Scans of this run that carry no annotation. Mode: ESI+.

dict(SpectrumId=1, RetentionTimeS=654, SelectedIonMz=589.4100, peaks={105.0735: 100, 385.1761: 88, 192.1015: 36, 447.3644: 33, 508.2793: 29, 315.1928: 28, 133.0861: 27, 351.1537: 25, 381.2298: 25, 509.4420: 25})

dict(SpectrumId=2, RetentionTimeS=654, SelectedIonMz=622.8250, peaks={571.8308: 100, 482.4089: 95, 483.3867: 95, 366.1681: 73, 482.2698: 64, 583.2928: 64, 479.2469: 60, 413.1883: 55, 307.1025: 51, 567.2167: 51})

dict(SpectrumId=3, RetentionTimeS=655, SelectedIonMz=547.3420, peaks={212.0358: 100, 348.2711: 62, 530.0863: 52, 294.1922: 51, 379.1603: 47, 336.1833: 43, 432.8007: 39, 193.0852: 29, 388.2536: 29, 488.3963: 29})

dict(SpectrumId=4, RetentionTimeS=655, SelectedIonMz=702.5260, peaks={503.3073: 100, 133.0858: 83, 439.2833: 21, 177.1198: 17, 309.1902: 15, 504.3216: 14, 117.0881: 12, 429.0893: 11, 359.2382: 11, 380.7776: 10})

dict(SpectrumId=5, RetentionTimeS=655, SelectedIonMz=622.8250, peaks={482.4035: 100, 80.0532: 56, 551.3284: 56, 605.4475: 51, 385.1790: 44, 339.1521: 38, 145.1045: 36, 493.1933: 34, 501.1866: 34, 419.2341: 33})

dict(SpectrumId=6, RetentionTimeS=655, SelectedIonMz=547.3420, peaks={465.1309: 100, 423.2103: 79, 241.2327: 71, 379.1617: 69, 288.2039: 64, 390.1607: 53, 206.8895: 52, 353.0685: 48, 398.7261: 47, 501.2863: 45})

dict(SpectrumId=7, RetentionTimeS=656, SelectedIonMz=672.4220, peaks={672.4295: 100, 621.8365: 8, 117.0989: 7, 450.3066: 5, 339.2018: 4, 647.5837: 4, 360.8089: 3, 420.7703: 3, 597.0201: 3, 255.2177: 3})

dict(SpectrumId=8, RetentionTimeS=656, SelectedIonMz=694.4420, peaks={694.4483: 100, 184.0743: 11, 662.0691: 5, 460.3549: 4, 560.8480: 4, 476.3086: 3, 634.3430: 3, 245.1647: 2, 648.4136: 2, 648.4742: 2})

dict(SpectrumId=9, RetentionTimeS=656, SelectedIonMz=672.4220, peaks={265.1734: 100, 594.2651: 95, 238.8170: 66, 630.5418: 64, 576.3735: 62, 399.2005: 52, 543.7269: 46, 165.1386: 44, 493.2181: 43, 271.2711: 39})

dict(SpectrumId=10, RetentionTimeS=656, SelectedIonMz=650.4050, peaks={385.1878: 100, 610.3689: 66, 126.0273: 63, 451.2876: 49, 227.1001: 48, 553.4608: 45, 482.3765: 40, 494.3466: 39, 439.2989: 38, 284.2320: 36})

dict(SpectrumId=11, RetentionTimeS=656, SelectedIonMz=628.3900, peaks={536.3885: 100, 115.0739: 85, 173.0938: 75, 89.0611: 73, 271.2705: 71, 375.2392: 71, 103.0829: 69, 99.0847: 67, 606.8855: 58, 350.1247: 52})

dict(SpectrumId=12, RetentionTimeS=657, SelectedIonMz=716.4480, peaks={716.4483: 100, 403.1471: 19, 385.1738: 16, 523.2668: 12, 141.1701: 11, 506.2196: 11, 594.3333: 11, 517.0618: 10, 361.1581: 10, 549.8468: 9})

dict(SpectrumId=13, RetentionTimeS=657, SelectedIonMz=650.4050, peaks={611.2823: 100, 139.0927: 96, 496.3453: 73, 552.4231: 70, 433.1480: 60, 439.7770: 57, 390.0594: 51, 288.1790: 49, 633.4299: 48, 573.6680: 46})

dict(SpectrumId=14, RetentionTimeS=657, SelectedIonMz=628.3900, peaks={526.8476: 100, 89.0711: 57, 293.2047: 56, 191.0966: 52, 155.0370: 46, 153.1255: 45, 584.2997: 36, 269.1602: 34, 487.3855: 32, 404.2045: 31})

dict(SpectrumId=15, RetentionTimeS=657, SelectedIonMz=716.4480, peaks={657.4101: 100, 133.0961: 53, 586.0462: 50, 617.4077: 46, 643.4413: 43, 89.0605: 41, 401.3376: 41, 656.3906: 41, 313.2694: 37, 585.1938: 35})

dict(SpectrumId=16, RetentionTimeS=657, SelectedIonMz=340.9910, peaks={301.0745: 100, 281.0579: 53, 301.0938: 36, 282.0468: 32, 127.0061: 27, 196.0524: 26, 239.0958: 25, 284.0683: 24, 62.9927: 23, 161.1027: 23})

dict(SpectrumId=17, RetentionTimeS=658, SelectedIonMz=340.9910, peaks={301.0767: 100, 205.1011: 24, 229.1642: 23, 253.1852: 21, 67.0580: 19, 180.0867: 19, 213.0543: 19, 240.2773: 18, 211.0650: 17, 175.0588: 16})

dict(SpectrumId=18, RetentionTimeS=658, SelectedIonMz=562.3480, peaks={391.2563: 100, 386.1990: 77, 113.0297: 66, 250.1929: 48, 517.2888: 43, 449.2556: 41, 439.7966: 37, 441.1504: 37, 467.2473: 35, 385.2398: 34})

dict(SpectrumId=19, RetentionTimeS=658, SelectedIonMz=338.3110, peaks={281.0547: 100, 282.0629: 33, 265.0343: 29, 97.1043: 26, 322.1726: 21, 151.0875: 18, 111.1201: 16, 95.0875: 14, 279.1367: 14, 207.1356: 14})

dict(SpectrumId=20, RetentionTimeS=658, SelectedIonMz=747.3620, peaks={385.1790: 100, 547.3312: 43, 221.0944: 33, 193.1277: 20, 401.1614: 18, 89.0610: 18, 177.1086: 16, 621.2677: 15, 160.0786: 15, 634.8495: 14})

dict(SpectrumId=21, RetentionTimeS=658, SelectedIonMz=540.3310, peaks={441.8079: 100, 385.1819: 95, 283.1840: 80, 459.1013: 75, 519.8143: 71, 396.1393: 70, 235.0733: 68, 386.1777: 68, 286.1849: 64, 177.1263: 61})

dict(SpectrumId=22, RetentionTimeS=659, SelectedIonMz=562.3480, peaks={517.2039: 100, 186.1006: 85, 228.1501: 85, 322.2399: 81, 387.1795: 79, 80.0562: 77, 207.1054: 74, 385.1756: 74, 491.3753: 70, 296.3153: 66})

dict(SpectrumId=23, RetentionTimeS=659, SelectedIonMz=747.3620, peaks={747.3568: 100, 385.1814: 46, 547.3288: 33, 386.1835: 20, 385.1930: 20, 548.3423: 16, 708.4137: 13, 117.0939: 12, 737.1417: 10, 148.0813: 10})

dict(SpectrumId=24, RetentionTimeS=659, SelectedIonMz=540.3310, peaks={511.4044: 100, 356.8603: 80, 227.0882: 57, 404.1914: 52, 72.0917: 46, 312.0999: 46, 381.1897: 44, 232.0643: 41, 409.2887: 41, 464.9411: 41})

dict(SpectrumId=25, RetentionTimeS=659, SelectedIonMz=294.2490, peaks={199.0324: 100, 188.1700: 88, 147.0833: 62, 149.0297: 50, 236.1372: 50, 167.0622: 48, 103.0590: 46, 252.9829: 46, 279.1975: 45, 179.1977: 43})

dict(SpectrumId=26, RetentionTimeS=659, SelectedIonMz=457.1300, peaks={213.1695: 100, 450.2267: 93, 95.0845: 89, 151.0865: 84, 229.2015: 84, 350.1886: 77, 439.3548: 77, 367.2716: 66, 440.3125: 66, 142.9340: 64})

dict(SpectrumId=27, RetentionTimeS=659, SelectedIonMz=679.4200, peaks={618.3334: 100, 490.0817: 83, 325.1175: 72, 424.1998: 72, 358.2213: 67, 542.4375: 67, 317.1182: 64, 484.1740: 64, 419.3400: 61, 662.3926: 61})

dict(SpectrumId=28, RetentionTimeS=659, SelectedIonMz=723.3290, peaks={723.3372: 100, 605.1838: 5, 567.6364: 4, 642.4384: 4, 679.4489: 3, 445.1643: 3, 401.1545: 3, 269.2238: 2, 184.0583: 2, 695.9427: 2})

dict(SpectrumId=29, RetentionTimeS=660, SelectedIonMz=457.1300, peaks={151.1143: 100, 332.1680: 84, 417.3146: 83, 329.1891: 74, 440.3699: 61, 277.1703: 60, 213.1680: 56, 237.0858: 52, 131.0915: 48, 417.2967: 44})

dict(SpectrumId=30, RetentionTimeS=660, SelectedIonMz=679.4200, peaks={679.4193: 100, 638.3353: 29, 549.5025: 16, 538.2396: 14, 639.2951: 14, 348.1954: 13, 299.1021: 13, 111.0868: 12, 234.0917: 12, 531.3767: 12})

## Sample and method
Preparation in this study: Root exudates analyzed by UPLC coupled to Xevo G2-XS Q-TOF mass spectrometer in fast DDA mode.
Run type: pooled QC
Study: CoverCrop RootExudates LCMS/MS DDA
